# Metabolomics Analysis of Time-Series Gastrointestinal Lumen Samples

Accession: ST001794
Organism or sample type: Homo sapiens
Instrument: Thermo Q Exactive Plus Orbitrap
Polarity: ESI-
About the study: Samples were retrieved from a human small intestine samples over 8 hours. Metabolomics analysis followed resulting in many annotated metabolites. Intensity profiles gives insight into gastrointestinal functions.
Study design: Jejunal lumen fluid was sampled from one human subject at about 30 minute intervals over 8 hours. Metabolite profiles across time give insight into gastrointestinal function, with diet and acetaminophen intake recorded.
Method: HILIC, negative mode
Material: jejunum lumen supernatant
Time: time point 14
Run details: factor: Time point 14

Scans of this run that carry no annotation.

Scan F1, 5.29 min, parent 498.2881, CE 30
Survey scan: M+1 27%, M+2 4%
{"masses": [55.3646, 498.2877], "heights": [3, 100]}

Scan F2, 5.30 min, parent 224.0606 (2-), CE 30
{"masses": [56.3263, 60.1880, 62.9087, 83.6599, 96.9585, 125.4991, 129.4538, 201.1660, 224.0605, 230.3598, 304.1988, 351.1615, 352.1650], "heights": [1, 2, 2, 1, 63, 2, 1, 2, 100, 1, 2, 19, 2]}

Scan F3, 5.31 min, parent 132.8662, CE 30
{"masses": [109.0532, 132.8663], "heights": [1, 100]}

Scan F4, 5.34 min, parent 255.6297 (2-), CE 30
{"masses": [74.0232, 96.9585, 219.8452, 255.6297, 437.2350, 438.2382], "heights": [66, 12, 2, 100, 45, 6]}

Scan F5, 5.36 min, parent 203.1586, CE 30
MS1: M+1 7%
{"masses": [53.9643, 97.0287, 185.0457], "heights": [73, 72, 100]}

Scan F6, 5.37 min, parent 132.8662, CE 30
{"masses": [56.3721, 132.8661], "heights": [1, 100]}

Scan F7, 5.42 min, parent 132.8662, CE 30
{"masses": [132.8662], "heights": [100]}

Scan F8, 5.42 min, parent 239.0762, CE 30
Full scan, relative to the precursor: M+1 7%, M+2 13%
{"masses": [126.9800, 128.0336, 219.0668], "heights": [16, 29, 100]}

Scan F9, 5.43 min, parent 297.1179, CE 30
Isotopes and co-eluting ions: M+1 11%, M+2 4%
{"masses": [70.5941, 71.3674, 75.8162, 102.7348, 103.5828, 127.8177, 135.7381, 136.3094, 227.7128], "heights": [75, 88, 78, 85, 90, 82, 100, 76, 76]}

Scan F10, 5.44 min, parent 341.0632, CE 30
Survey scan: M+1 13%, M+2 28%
{"masses": [89.0229, 284.8520, 305.0883, 341.0649], "heights": [63, 15, 16, 100]}

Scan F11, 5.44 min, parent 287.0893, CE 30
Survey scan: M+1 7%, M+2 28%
{"masses": [129.0007, 131.0335, 131.8850, 134.0892, 232.0168, 241.1173], "heights": [48, 100, 45, 55, 51, 51]}

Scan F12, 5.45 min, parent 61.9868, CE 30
{"masses": [61.9868], "heights": [100]}

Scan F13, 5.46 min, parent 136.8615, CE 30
{"masses": [72.4346, 94.2191, 136.8612], "heights": [2, 2, 100]}

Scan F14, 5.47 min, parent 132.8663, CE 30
{"masses": [50.9193, 62.9493, 64.0319, 65.9451, 66.8838, 70.0003, 74.0753, 78.8699, 80.8910, 91.8799, 94.0549, 118.0942, 121.1282, 132.8662], "heights": [1, 1, 1, 1, 1, 1, 1, 1, 1, 1, 1, 1, 1, 100]}

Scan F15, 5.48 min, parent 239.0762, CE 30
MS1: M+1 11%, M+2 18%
{"masses": [55.9288, 61.4023, 67.5406, 88.7812, 90.4123, 117.3443, 138.7812, 200.7305, 219.0687], "heights": [48, 49, 45, 50, 47, 48, 50, 100, 70]}

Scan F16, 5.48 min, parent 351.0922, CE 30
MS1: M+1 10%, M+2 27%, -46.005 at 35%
{"masses": [173.0447, 215.0555, 270.9213, 305.0875], "heights": [10, 36, 8, 100]}

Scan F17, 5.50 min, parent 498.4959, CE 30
{"masses": [498.1104, 498.2875, 498.4224, 498.4566], "heights": [1, 100, 1, 1]}

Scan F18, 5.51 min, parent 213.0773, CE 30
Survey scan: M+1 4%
{"masses": [63.9608, 64.9686, 93.0526, 132.9140, 142.0028, 147.0995, 149.1153, 150.0215, 190.8892, 213.0770], "heights": [4, 14, 1, 1, 1, 2, 10, 1, 1, 100]}

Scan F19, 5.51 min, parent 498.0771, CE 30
{"masses": [55.3646, 55.3680, 124.5682], "heights": [100, 30, 29]}

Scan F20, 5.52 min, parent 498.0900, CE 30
{"masses": [498.1537, 498.2874, 498.4243, 498.4642], "heights": [1, 100, 1, 1]}

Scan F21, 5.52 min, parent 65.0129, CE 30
{"masses": [64.0051, 65.0129], "heights": [1, 100]}

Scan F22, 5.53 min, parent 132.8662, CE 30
{"masses": [70.9406, 71.0583, 79.8952, 132.8662], "heights": [1, 1, 1, 100]}

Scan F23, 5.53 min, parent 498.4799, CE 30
{"masses": [55.3646, 55.3680, 124.5682], "heights": [100, 31, 30]}

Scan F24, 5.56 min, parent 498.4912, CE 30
{"masses": [55.3645, 55.3679, 124.5679], "heights": [100, 35, 40]}

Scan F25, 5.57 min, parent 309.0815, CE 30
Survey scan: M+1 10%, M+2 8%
{"masses": [138.1544, 146.8929, 197.0189, 197.0408, 226.8014, 265.2135], "heights": [24, 22, 100, 53, 19, 21]}

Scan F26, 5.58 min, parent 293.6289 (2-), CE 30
{"masses": [51.8474, 57.5144, 64.9801, 66.0630, 73.4056, 73.4096, 96.9583, 154.7246, 161.0436, 222.0290, 265.6832, 293.6289, 490.2920, 525.7065], "heights": [1, 1, 1, 1, 1, 1, 3, 1, 1, 1, 1, 100, 1, 1]}

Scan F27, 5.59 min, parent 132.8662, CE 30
{"masses": [132.8662], "heights": [100]}

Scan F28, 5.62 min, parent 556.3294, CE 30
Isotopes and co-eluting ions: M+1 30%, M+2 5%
{"masses": [61.8136, 61.8176, 139.0779, 556.3293], "heights": [3, 1, 1, 100]}

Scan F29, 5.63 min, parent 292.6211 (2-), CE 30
{"masses": [52.5729, 52.9937, 68.0081, 73.1539, 74.2999, 83.4635, 96.9583, 199.5755, 292.6209], "heights": [1, 1, 1, 1, 1, 1, 2, 5, 100]}

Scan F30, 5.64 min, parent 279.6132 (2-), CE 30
{"masses": [69.9020, 96.9585, 199.6865, 279.6131, 462.2669, 463.2689], "heights": [1, 36, 1, 100, 19, 1]}

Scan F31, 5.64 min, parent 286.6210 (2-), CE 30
{"masses": [52.9646, 53.8453, 90.8911, 96.9584, 104.2146, 122.4093, 189.9379, 205.3112, 286.6210, 476.2806], "heights": [1, 2, 2, 11, 1, 2, 2, 2, 100, 6]}

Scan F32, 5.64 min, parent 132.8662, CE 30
{"masses": [79.5427, 95.7948, 132.8662], "heights": [1, 1, 100]}

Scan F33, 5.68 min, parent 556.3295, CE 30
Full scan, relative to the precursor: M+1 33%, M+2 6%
{"masses": [139.0777, 139.0907, 556.3293], "heights": [1, 1, 100]}

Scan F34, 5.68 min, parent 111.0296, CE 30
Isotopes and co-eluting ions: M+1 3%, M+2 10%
{"masses": [51.4321, 73.1991, 74.3975, 78.2717, 84.0189, 108.6840, 111.0299], "heights": [18, 20, 19, 21, 100, 20, 48]}

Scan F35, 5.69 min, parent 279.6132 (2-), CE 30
{"masses": [69.9019, 96.9585, 197.5170, 200.9258, 236.9021, 243.0439, 279.6132, 462.2668, 463.2679], "heights": [1, 31, 3, 1, 1, 1, 100, 16, 1]}

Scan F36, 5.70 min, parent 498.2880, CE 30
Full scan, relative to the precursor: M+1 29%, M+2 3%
{"masses": [55.3646, 55.3678, 498.2877], "heights": [3, 1, 100]}

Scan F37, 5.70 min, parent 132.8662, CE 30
{"masses": [124.9060, 132.8662], "heights": [1, 100]}

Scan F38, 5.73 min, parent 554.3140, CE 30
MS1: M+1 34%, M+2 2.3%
{"masses": [61.5896, 138.5750, 554.3138], "heights": [3, 1, 100]}

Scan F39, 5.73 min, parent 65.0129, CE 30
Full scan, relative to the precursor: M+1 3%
{"masses": [51.4690, 65.0129], "heights": [1, 100]}

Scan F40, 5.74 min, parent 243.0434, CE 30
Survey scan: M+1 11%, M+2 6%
{"masses": [74.0231, 100.0023, 108.0438, 116.0162, 138.8159, 142.0316, 143.0447, 165.0657, 199.0537, 199.1350, 209.0559, 243.0441], "heights": [47, 100, 85, 23, 3, 8, 17, 70, 8, 5, 50, 87]}

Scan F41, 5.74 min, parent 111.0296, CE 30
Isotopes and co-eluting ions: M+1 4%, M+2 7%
{"masses": [80.0388, 84.0189, 99.1008, 111.0299], "heights": [15, 96, 19, 100]}

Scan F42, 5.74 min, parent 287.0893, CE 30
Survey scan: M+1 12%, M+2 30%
{"masses": [96.9587, 105.0596, 131.0337, 199.9140, 220.7492, 237.7601], "heights": [55, 23, 32, 100, 26, 23]}

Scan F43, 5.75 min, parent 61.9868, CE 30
{"masses": [61.9868], "heights": [100]}

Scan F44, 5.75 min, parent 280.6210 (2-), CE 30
{"masses": [56.9827, 73.3708, 84.6492, 96.9584, 128.1248, 221.8415, 261.1795, 280.6207, 392.5155, 464.2828], "heights": [1, 2, 2, 23, 2, 2, 2, 100, 2, 8]}

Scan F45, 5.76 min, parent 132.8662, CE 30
{"masses": [73.8066, 132.8662], "heights": [1, 100]}

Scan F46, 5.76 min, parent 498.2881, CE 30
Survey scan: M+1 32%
{"masses": [55.3647, 55.3675, 200.8378, 204.9290, 498.2879], "heights": [3, 2, 3, 1, 100]}

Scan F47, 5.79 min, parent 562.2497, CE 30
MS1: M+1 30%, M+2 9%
{"masses": [199.0071, 482.2927], "heights": [3, 100]}

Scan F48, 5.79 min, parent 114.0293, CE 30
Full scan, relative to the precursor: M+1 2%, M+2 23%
{"masses": [59.0234, 62.8903, 71.0236, 114.0292], "heights": [7, 6, 37, 100]}

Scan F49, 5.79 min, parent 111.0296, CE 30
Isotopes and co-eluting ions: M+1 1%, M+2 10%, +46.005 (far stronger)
{"masses": [51.9023, 84.0190, 94.9853, 111.0297], "heights": [44, 100, 49, 74]}

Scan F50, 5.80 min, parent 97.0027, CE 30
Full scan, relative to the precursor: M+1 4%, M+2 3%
{"masses": [78.9573, 82.5756, 84.3887, 97.0028], "heights": [13, 5, 6, 100]}

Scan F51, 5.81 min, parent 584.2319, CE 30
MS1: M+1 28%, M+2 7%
{"masses": [64.9140, 89.1268, 96.9586, 164.9215, 464.2824, 584.2317], "heights": [3, 2, 24, 2, 21, 100]}

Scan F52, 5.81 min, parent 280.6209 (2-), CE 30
{"masses": [70.1533, 70.1582, 96.9585, 280.6208, 464.2823, 465.2892], "heights": [1, 1, 11, 100, 5, 1]}

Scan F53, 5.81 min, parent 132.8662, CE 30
{"masses": [64.5800, 86.8555, 109.9362, 132.8662], "heights": [1, 1, 1, 100]}

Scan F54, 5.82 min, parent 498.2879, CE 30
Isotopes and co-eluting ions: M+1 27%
{"masses": [77.1068, 77.9817, 253.7673, 298.7973, 326.8551, 358.0208, 498.2879], "heights": [1, 1, 1, 1, 1, 1, 100]}

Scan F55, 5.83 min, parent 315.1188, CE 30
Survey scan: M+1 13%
{"masses": [75.2755, 79.1778, 96.0512, 99.7434, 104.9754, 238.3495, 271.6502], "heights": [85, 100, 86, 84, 84, 99, 97]}

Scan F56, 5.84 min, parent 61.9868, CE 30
{"masses": [61.9868], "heights": [100]}

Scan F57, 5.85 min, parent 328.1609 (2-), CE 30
{"masses": [72.0881, 72.9910, 73.6557, 75.0072, 85.0280, 95.0123, 96.9585, 113.0229, 157.7632, 328.1607, 463.2859, 481.2967, 482.3014, 581.3145], "heights": [2, 2, 2, 34, 18, 2, 32, 8, 2, 100, 2, 28, 2, 6]}

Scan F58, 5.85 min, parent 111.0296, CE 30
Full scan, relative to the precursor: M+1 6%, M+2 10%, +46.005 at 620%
{"masses": [65.9265, 70.1576, 77.4514, 84.0186, 111.0297], "heights": [36, 39, 38, 68, 100]}

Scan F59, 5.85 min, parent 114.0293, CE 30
{"masses": [51.9405, 57.0322, 87.9847, 109.0259, 114.0294], "heights": [43, 51, 49, 46, 100]}

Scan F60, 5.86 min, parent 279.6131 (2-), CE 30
{"masses": [53.3135, 57.6683, 62.9392, 68.3133, 79.4857, 85.6645, 96.9585, 168.0775, 168.7012, 279.6130, 462.2678], "heights": [2, 1, 2, 2, 2, 2, 16, 2, 2, 100, 9]}

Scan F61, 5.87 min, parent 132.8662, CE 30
{"masses": [69.7141, 103.9024, 125.0964, 132.8662], "heights": [1, 1, 1, 100]}

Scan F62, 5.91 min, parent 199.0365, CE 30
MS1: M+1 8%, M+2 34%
{"masses": [54.8909, 73.9352, 87.0069, 121.9277, 137.0596, 152.8681, 181.0498], "heights": [24, 26, 100, 25, 41, 28, 37]}

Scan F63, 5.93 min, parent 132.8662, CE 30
{"masses": [63.5885, 68.6636, 70.6598, 113.4151, 132.8662], "heights": [1, 1, 1, 1, 100]}

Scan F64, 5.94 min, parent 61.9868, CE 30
{"masses": [61.9868], "heights": [100]}

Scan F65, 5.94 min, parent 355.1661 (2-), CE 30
{"masses": [59.0123, 71.0122, 85.0279, 95.0123, 99.0072, 113.0228, 134.0357, 175.0388, 193.0497, 267.1502, 267.6516, 355.1649, 535.3081, 536.3099], "heights": [15, 12, 32, 12, 12, 51, 4, 10, 28, 100, 19, 5, 91, 18]}

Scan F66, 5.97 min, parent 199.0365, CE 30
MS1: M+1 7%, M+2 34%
{"masses": [87.0073, 137.0590, 139.0372, 141.0217, 181.0494], "heights": [100, 48, 29, 25, 28]}

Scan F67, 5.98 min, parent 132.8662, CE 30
{"masses": [55.3055, 103.5937, 132.8662], "heights": [1, 1, 100]}

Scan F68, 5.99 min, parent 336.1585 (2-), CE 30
{"masses": [64.7462, 64.8742, 75.0070, 85.0278, 95.3568, 96.1399, 96.9584, 112.0146, 113.0227, 256.0139, 312.1047, 336.1583, 479.2790, 497.2919], "heights": [3, 3, 16, 5, 3, 3, 21, 4, 3, 3, 3, 100, 4, 11]}

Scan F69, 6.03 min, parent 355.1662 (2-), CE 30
{"masses": [59.0123, 71.0124, 85.0279, 95.0126, 113.0229, 129.0190, 172.2605, 267.1501, 267.6512, 322.7990, 416.6132, 535.3082, 536.3120, 538.6504], "heights": [20, 8, 39, 5, 50, 6, 5, 87, 11, 5, 5, 100, 10, 5]}

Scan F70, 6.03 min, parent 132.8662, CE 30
{"masses": [73.6655, 73.7874, 85.7544, 87.1854, 107.2244, 126.4670, 132.8662], "heights": [1, 1, 1, 1, 1, 1, 100]}

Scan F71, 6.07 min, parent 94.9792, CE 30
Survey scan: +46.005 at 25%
{"masses": [76.9686, 79.9557, 94.9792], "heights": [3, 61, 100]}

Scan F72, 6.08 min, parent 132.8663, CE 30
{"masses": [50.7310, 64.8442, 67.4282, 70.4236, 101.2680, 112.5807, 132.8662], "heights": [1, 1, 1, 1, 1, 1, 100]}

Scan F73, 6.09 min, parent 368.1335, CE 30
{"masses": [59.0122, 71.0121, 93.0329, 94.0363, 119.0486, 134.0357, 135.0389, 173.0442, 174.0475, 188.0702, 191.0547, 192.0581, 193.0494, 194.0526], "heights": [4, 3, 6, 3, 100, 8, 6, 16, 10, 7, 21, 16, 14, 25]}

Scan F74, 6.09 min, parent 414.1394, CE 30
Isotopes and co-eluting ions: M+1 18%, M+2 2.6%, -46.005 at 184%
{"masses": [60.8999, 119.0484, 199.0091, 199.0270, 368.1356], "heights": [5, 100, 9, 6, 26]}

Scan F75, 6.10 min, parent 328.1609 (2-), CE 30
{"masses": [56.2267, 58.6845, 75.0073, 85.0280, 85.8280, 96.9586, 141.8931, 239.9049, 304.2180, 319.1571, 328.1612, 481.2989, 534.3903, 595.2971], "heights": [6, 6, 32, 21, 6, 47, 11, 9, 11, 6, 100, 24, 5, 6]}

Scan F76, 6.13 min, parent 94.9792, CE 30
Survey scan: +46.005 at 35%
{"masses": [52.5286, 71.4866, 73.7325, 76.9685, 79.9557, 94.9792], "heights": [3, 3, 3, 7, 60, 100]}

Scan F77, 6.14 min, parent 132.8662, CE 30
{"masses": [56.8155, 79.1455, 86.8785, 132.8662], "heights": [1, 1, 1, 100]}

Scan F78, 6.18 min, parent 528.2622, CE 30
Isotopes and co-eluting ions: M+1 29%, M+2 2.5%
{"masses": [74.0232, 96.9587, 448.3054, 528.2574], "heights": [29, 13, 100, 72]}

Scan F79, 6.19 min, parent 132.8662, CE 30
{"masses": [52.6827, 60.2682, 65.3459, 71.2067, 132.8662], "heights": [1, 1, 1, 1, 100]}

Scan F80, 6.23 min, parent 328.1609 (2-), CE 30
{"masses": [54.0667, 59.0122, 75.0072, 85.0280, 116.9263, 185.0982, 227.5217, 307.4014, 328.1605, 438.9544, 463.2864, 481.2951, 581.3121, 584.6642], "heights": [5, 6, 44, 20, 5, 5, 5, 5, 100, 5, 24, 42, 10, 5]}

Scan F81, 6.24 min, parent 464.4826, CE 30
{"masses": [74.0231, 116.0717, 400.2829, 402.2998], "heights": [100, 3, 2, 9]}

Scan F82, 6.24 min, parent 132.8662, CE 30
{"masses": [62.5567, 69.1228, 76.6273, 80.9620, 81.4029, 85.2341, 87.0205, 105.8262, 114.3193, 118.2679, 132.8663], "heights": [3, 2, 2, 2, 2, 3, 3, 3, 2, 2, 100]}

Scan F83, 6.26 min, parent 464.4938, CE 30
{"masses": [74.0231, 116.0716, 116.0823, 400.2840, 402.2983], "heights": [100, 4, 2, 2, 9]}

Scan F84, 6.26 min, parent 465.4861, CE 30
{"masses": [74.0231, 75.0265, 401.2880, 403.3033], "heights": [100, 9, 2, 9]}

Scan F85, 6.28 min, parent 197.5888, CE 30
{"masses": [58.9579, 90.0619, 96.8956, 125.9692, 141.9921, 169.0485, 179.9975], "heights": [83, 100, 82, 74, 90, 99, 100]}

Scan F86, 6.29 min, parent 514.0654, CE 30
{"masses": [57.1417, 57.1453], "heights": [100, 37]}

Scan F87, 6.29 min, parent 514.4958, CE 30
{"masses": [57.1418, 57.1454, 128.5668], "heights": [100, 32, 29]}

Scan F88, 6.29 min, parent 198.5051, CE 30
{"masses": [54.3112, 55.3378, 58.0792], "heights": [99, 97, 100]}

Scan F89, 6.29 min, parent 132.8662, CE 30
{"masses": [51.6395, 68.4077, 70.1557, 79.0327, 129.0453, 132.8663], "heights": [1, 1, 2, 1, 1, 100]}

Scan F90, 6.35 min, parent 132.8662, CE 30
{"masses": [89.4112, 132.8662], "heights": [1, 100]}

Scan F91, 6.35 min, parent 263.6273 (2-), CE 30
{"masses": [70.5923, 74.0232, 96.9584, 130.7154, 133.2374, 192.7409, 201.4150, 201.4344, 263.6273, 273.6143, 453.2300, 454.2375], "heights": [2, 95, 25, 2, 3, 3, 3, 5, 100, 3, 45, 4]}
